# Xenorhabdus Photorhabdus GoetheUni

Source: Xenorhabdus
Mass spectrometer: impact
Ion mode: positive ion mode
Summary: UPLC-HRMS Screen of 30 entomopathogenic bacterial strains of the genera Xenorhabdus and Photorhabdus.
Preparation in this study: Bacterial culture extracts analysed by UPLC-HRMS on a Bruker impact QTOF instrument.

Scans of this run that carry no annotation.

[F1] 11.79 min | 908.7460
326.243	100
453.344	56
340.259	53
566.428	27
327.247	20
439.328	17
213.160	14
454.345	14
210.149	11
679.509	10
196.133	9
341.262	9
567.431	9
227.175	7
440.331	5
680.513	5

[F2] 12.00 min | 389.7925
133.084	100
195.122	86
151.095	17
107.966	14
114.090	12
177.116	12
149.023	11
107.067	10
140.067	10
238.904	9
125.146	9
142.087	8
326.242	7
184.891	7
297.281	7
249.719	7
298.777	7
213.156	6
235.923	6
120.987	6
111.049	5
244.846	5
276.719	5
129.092	5
132.048	5
370.221	5
129.988	5
148.032	5

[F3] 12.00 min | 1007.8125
326.244	100
439.327	43
552.412	21
327.246	15
440.331	13
665.497	11
213.159	9
196.133	8
553.417	7
778.580	5

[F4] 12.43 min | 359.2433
95.083	100
208.994	90
150.988	81
241.023	79
313.274	66
109.100	57
176.979	47
164.985	45
311.165	39
210.991	37
167.038	33
121.013	33
209.086	32
355.276	28
239.240	27
158.964	25
247.039	24
148.975	23
313.166	23
159.013	22
128.959	22
152.995	21
175.007	21
178.984	21
184.076	20
189.010	19
123.010	19
130.962	19

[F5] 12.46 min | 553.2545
553.256	100
119.084	46
120.088	18
133.064	5
264.129	5
263.127	5
532.278	4
419.180	4
111.042	2

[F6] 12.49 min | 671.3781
141.112	100
112.085	22
119.084	17
531.273	15
98.069	8
142.116	7
133.085	6
459.281	4
267.122	4

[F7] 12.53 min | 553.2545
553.256	100
119.084	70
120.087	26
133.065	10
263.126	8
158.965	6
419.181	5
264.131	5
226.949	4
111.044	3

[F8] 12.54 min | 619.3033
619.305	100
119.084	10
120.087	4
601.297	2
485.234	1
598.323	1
437.191	1
133.063	1
353.265	1
121.091	1
111.043	1

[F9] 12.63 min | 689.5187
354.269	100
353.266	65
355.272	55
359.244	31
360.243	14
359.746	13
313.273	12
239.236	9
524.382	8
356.273	8
524.885	7
360.744	6
525.382	5
226.951	5
358.245	4

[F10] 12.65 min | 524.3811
359.243	100
239.236	60
360.244	57
313.274	43
359.747	30
360.744	27
405.215	24
327.201	19
479.250	17
95.084	16
361.243	14
358.246	13
481.243	11
357.746	11
240.126	11
387.205	11
353.265	10
480.253	9
477.176	8
241.021	8
123.115	8
406.220	8
390.295	7
133.088	7
109.099	7
129.985	7
331.283	6
240.243	6

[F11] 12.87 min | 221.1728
191.087	100
96.936	64
107.084	51
137.964	40
192.095	22
131.084	20
141.937	17
107.057	16
202.073	16
96.950	16
190.076	16
131.003	16
159.944	14
165.072	14
109.967	14
121.096	13
163.072	13
137.074	12
189.070	12
193.112	12
95.102	12
105.064	11
131.949	11
97.944	11
105.955	11
132.963	11
177.958	11
114.947	10

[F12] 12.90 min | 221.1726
191.084	100
96.935	57
192.092	26
137.964	23
113.938	22
114.946	17
107.084	16
95.047	13
97.942	13
141.935	12
190.078	12
121.101	11
165.071	11
135.042	10
96.088	10
105.067	10
124.943	10
209.991	10
165.052	9
191.151	9
105.044	9
135.969	9
95.084	8
125.944	8
139.041	8
114.092	8
125.021	8
135.089	8
